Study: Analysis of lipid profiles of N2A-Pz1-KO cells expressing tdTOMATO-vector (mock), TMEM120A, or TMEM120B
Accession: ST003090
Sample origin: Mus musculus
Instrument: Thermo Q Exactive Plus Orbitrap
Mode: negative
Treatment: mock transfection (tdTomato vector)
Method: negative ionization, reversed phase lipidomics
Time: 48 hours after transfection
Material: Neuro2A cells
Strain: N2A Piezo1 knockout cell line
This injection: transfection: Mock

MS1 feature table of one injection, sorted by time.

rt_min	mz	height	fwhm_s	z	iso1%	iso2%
13.30	1014.8137	1.0e5	12	-	-	-
13.30	955.5740	1.0e5	14	-	-	-
13.30	678.4727	5.4e4	7	-	-	-
13.30	288.9977	5.2e4	12	-	-	-
13.30	232.0485	4.8e4	4	-	-	-
13.31	971.5880	2.5e5	12	1	72	24
13.31	794.5737	1.7e5	11	-	-	-
13.31	1127.7303	1.4e5	8	-	-	-
13.31	592.4345	6.8e4	7	-	-	-
13.31	789.8538	5.6e4	9	1	61	-
13.32	793.2535	3.3e5	8	1	41	-
13.32	775.5990	2.8e5	11	-	-	-
13.32	764.6042	1.6e5	7	-	-	-
13.32	716.5255	1.3e5	8	-	-	-
13.32	793.2879	6.6e4	9	-	-	-
13.32	786.5115	6.2e4	13	-	-	-
13.32	576.4138	6.2e4	18	-	-	-
13.33	712.4933	2.2e5	21	-	-	-
13.33	1135.7221	1.4e5	18	1	82	39
13.33	863.3381	9.1e4	21	-	-	-
13.33	934.5809	7.3e4	10	-	-	-
13.33	445.0634	4.7e4	8	-	-	-
13.34	874.5729	2.7e5	13	-	-	-
13.34	823.5708	1.4e5	9	-	-	-
13.34	804.5679	1.1e5	12	-	-	-
13.34	533.9999	1.1e5	11	-	-	-
13.34	280.2362	6.9e4	15	-	-	-
13.34	763.4619	6.5e4	13	-	-	-
13.34	875.5417	5.3e4	11	-	-	-
13.34	933.6305	5.1e4	13	-	-	-
13.34	814.6796	4.8e4	6	-	-	-
13.34	852.6006	2.3e5	19	1	42	-
13.34	776.6026	1.3e5	10	-	-	-
13.34	939.5982	7.5e4	5	-	-	-
13.35	515.3890	3.1e5	21	-	-	-
13.35	659.5018	2.7e5	14	1	47	-
13.35	862.3378	2.5e5	13	-	-	-
13.35	1128.2321	1.7e5	10	2	86	-
13.35	650.4399	1.0e5	15	1	40	-
13.35	784.6698	7.5e4	13	-	-	-
13.36	351.3266	2.4e5	12	1	27	-
13.36	713.4968	8.8e4	20	-	-	-
13.36	483.3477	7.7e4	7	-	-	-
13.36	932.6234	7.1e4	12	-	-	-
13.36	651.9486	5.7e4	8	-	-	-
13.37	874.5928	1.3e5	14	-	-	-
13.37	820.5897	9.9e4	13	-	-	-
13.37	736.5584	8.7e4	14	-	-	-
13.37	1141.7416	7.3e4	6	-	-	-
13.37	749.5162	5.8e4	11	-	-	-
13.37	1041.8326	5.0e4	6	-	-	-
13.38	860.5665	7.5e4	6	-	-	-
13.38	960.5988	6.8e4	5	-	-	-
13.38	854.3026	5.4e4	7	-	-	-
13.39	213.1496	6.7e4	7	-	-	-
13.39	656.5257	5.9e4	10	-	-	-
13.40	922.5812	1.9e5	10	1	51	-
13.40	1140.7373	7.6e4	6	2	159	-
13.41	877.6395	1.5e5	12	-	-	-
13.41	742.5388	1.1e5	7	-	-	-
13.41	980.5856	1.0e5	11	1	56	-
13.41	432.3401	6.5e4	8	-	-	-
13.41	737.5547	5.7e4	4	-	-	-
13.41	763.5713	5.3e4	5	-	-	-
13.41	676.5020	1.5e5	8	-	-	-
13.41	776.5748	1.3e5	3	-	-	-
13.41	743.5304	7.3e4	6	-	-	-
13.41	888.3532	6.5e4	6	-	-	-
13.42	832.5699	2.6e5	10	-	-	-
13.42	900.6360	9.6e4	9	-	-	-
13.42	848.5480	5.3e4	10	-	-	-
13.43	876.6363	2.8e5	15	-	-	-
13.43	726.5188	2.3e5	9	-	-	-
13.43	820.5544	1.6e5	16	-	-	-
13.43	545.3842	1.3e5	11	-	-	-
13.43	770.4980	1.1e5	13	-	-	-
13.43	593.5876	8.8e4	8	-	-	-
13.43	736.5493	7.6e4	5	-	-	-
13.43	900.6082	6.2e4	7	-	-	-
13.43	1040.8283	5.9e4	7	-	-	-
13.43	795.5336	4.9e4	3	-	-	-
13.44	893.6256	3.6e5	7	1	52	12
13.44	792.5347	3.0e5	12	-	-	-
13.44	852.2728	2.7e5	9	-	-	-
13.44	903.5990	2.3e5	10	-	-	-
13.44	439.3792	1.6e5	16	1	22	-
13.44	846.3429	1.0e5	13	-	-	-
13.44	765.5178	8.5e4	4	-	-	-
13.44	946.6430	7.7e4	6	-	-	-
13.44	845.5175	6.2e4	6	-	-	-
13.44	351.2206	5.9e4	5	-	-	-
13.44	578.3849	5.7e4	3	-	-	-
13.44	241.0197	5.5e4	16	-	-	-
13.45	877.5843	2.0e5	17	-	-	-
13.45	948.5991	1.4e5	11	-	-	-
13.45	257.2397	1.1e5	23	-	-	-
13.45	720.4830	9.0e4	4	-	-	-
13.45	865.3123	7.8e4	9	-	-	-
13.45	839.6248	6.1e4	7	-	-	-
13.46	878.5946	3.4e5	14	-	-	-
13.46	833.5729	1.2e5	12	-	-	-
13.46	623.4812	7.7e4	10	-	-	-
13.46	608.3929	6.7e4	6	-	-	-
13.47	537.3599	2.8e5	7	-	-	-
13.47	735.5553	2.4e5	15	-	-	-
13.47	430.8707	2.3e5	41	-	-	-
13.47	583.5135	2.1e5	9	-	-	-
13.47	653.3736	1.6e5	20	1	59	-
13.47	477.3714	1.3e5	6	-	-	-
13.47	899.6047	1.0e5	8	-	-	-
13.47	843.5551	8.3e4	10	-	-	-
13.47	855.2475	7.8e4	9	-	-	-
13.47	782.5837	6.3e4	10	-	-	-
13.47	685.5194	6.0e4	10	-	-	-
13.47	806.5842	3.6e5	10	-	-	-
13.47	585.4846	3.5e5	9	1	43	-
13.47	819.5525	3.0e5	14	-	-	-
13.47	675.4988	2.8e5	12	-	-	-
13.47	829.5977	2.3e5	8	-	-	-
13.47	266.1512	2.0e5	11	-	-	-
13.47	219.0275	1.9e5	9	-	-	-
13.47	873.6386	1.6e5	10	1	56	-
13.47	1161.7370	1.5e5	11	1	84	-
13.47	572.4628	1.5e5	8	-	-	-
13.47	886.5819	1.4e5	11	-	-	-
13.47	267.1436	1.2e5	9	-	-	-
13.47	815.5989	9.1e4	5	-	-	-
13.47	560.4628	8.6e4	10	-	-	-
13.47	232.0483	7.7e4	7	-	-	-
13.48	797.6062	1.8e5	7	1	45	-
13.48	488.8946	1.8e5	38	-	-	-
13.48	787.5777	1.6e5	8	-	-	-
13.48	844.5144	1.1e5	9	-	-	-
13.48	510.3406	1.1e5	8	-	-	-
13.48	397.3686	8.7e4	12	-	-	-
13.48	588.4762	8.3e4	9	-	-	-
13.48	262.0380	8.1e4	10	-	-	-
13.48	533.3822	7.9e4	9	-	-	-
13.48	780.5342	6.9e4	5	-	-	-
13.48	518.3676	6.2e4	4	-	-	-
13.48	901.6395	5.7e4	7	-	-	-
13.48	221.0231	5.6e4	5	-	-	-
13.49	879.5982	2.4e5	13	1	36	-
13.49	759.5022	1.7e5	20	-	-	-
13.49	508.3415	1.6e5	10	-	-	-
13.49	904.6045	1.5e5	10	1	45	-
13.49	567.3561	1.4e5	8	2	72	-
13.49	511.3349	1.3e5	8	-	-	-
13.49	755.9572	1.1e5	10	2	94	-
13.49	492.3499	1.1e5	7	-	-	-
13.49	263.0345	7.7e4	11	-	-	-
13.49	206.0070	6.2e4	7	-	-	-
13.49	820.6087	6.0e4	14	-	-	-
13.49	327.1806	5.8e4	15	-	-	-
13.50	621.5829	2.9e5	8	1	50	-
13.50	428.8736	2.6e5	22	-	-	-
13.50	488.3791	2.5e5	7	-	-	-
13.50	464.3348	2.5e5	5	1	27	-
13.50	527.4314	2.1e5	8	1	32	-
13.50	586.3749	2.1e5	5	-	-	-
13.50	490.8917	1.6e5	19	-	-	-
13.50	467.2438	1.5e5	17	-	-	-
13.50	587.3708	1.4e5	7	-	-	-
13.50	816.2944	1.2e5	8	-	-	-
13.50	305.0230	1.2e5	11	-	-	-
13.50	853.2762	1.2e5	8	1	81	-
13.50	870.5299	1.2e5	9	-	-	-
13.50	801.5862	1.2e5	11	-	-	-
13.50	814.5951	1.2e5	9	-	-	-
13.50	812.5852	1.2e5	11	-	-	-
13.50	807.5873	1.1e5	11	-	-	-
13.50	585.3789	1.0e5	8	-	-	-
13.50	721.2905	9.8e4	5	-	-	-
13.50	504.3904	9.7e4	7	-	-	-
13.50	612.5212	9.1e4	10	-	-	-
13.50	794.5310	9.1e4	5	-	-	-
13.50	561.4888	8.6e4	12	-	-	-
13.50	477.3584	8.3e4	11	-	-	-
13.50	615.4956	7.5e4	9	-	-	-
13.50	503.4223	6.7e4	5	-	-	-
13.50	630.3823	6.2e4	4	-	-	-
13.50	592.3982	4.9e4	5	-	-	-
13.51	337.2360	2.9e5	12	-	-	-
13.51	796.5132	2.2e5	9	1	51	-
13.51	655.3894	2.1e5	9	1	67	-
13.51	580.3638	1.9e5	8	2	77	-
13.51	558.3636	1.0e5	5	-	-	-
13.51	563.3708	9.4e4	8	-	-	-
13.51	949.6024	7.6e4	12	-	-	-
13.51	298.1562	7.5e4	11	-	-	-
13.51	318.9046	7.3e4	10	-	-	-
13.51	521.3595	7.1e4	6	-	-	-
13.51	561.3772	6.7e4	5	-	-	-
13.51	926.6502	6.4e4	6	-	-	-
13.51	215.0924	6.3e4	5	-	-	-
13.52	558.4659	2.5e5	9	1	42	-
13.52	218.0311	2.3e5	8	-	-	-
13.52	861.3619	2.1e5	10	-	-	-
13.52	375.3034	1.7e5	5	-	-	-
13.52	781.5803	1.2e5	9	-	-	-
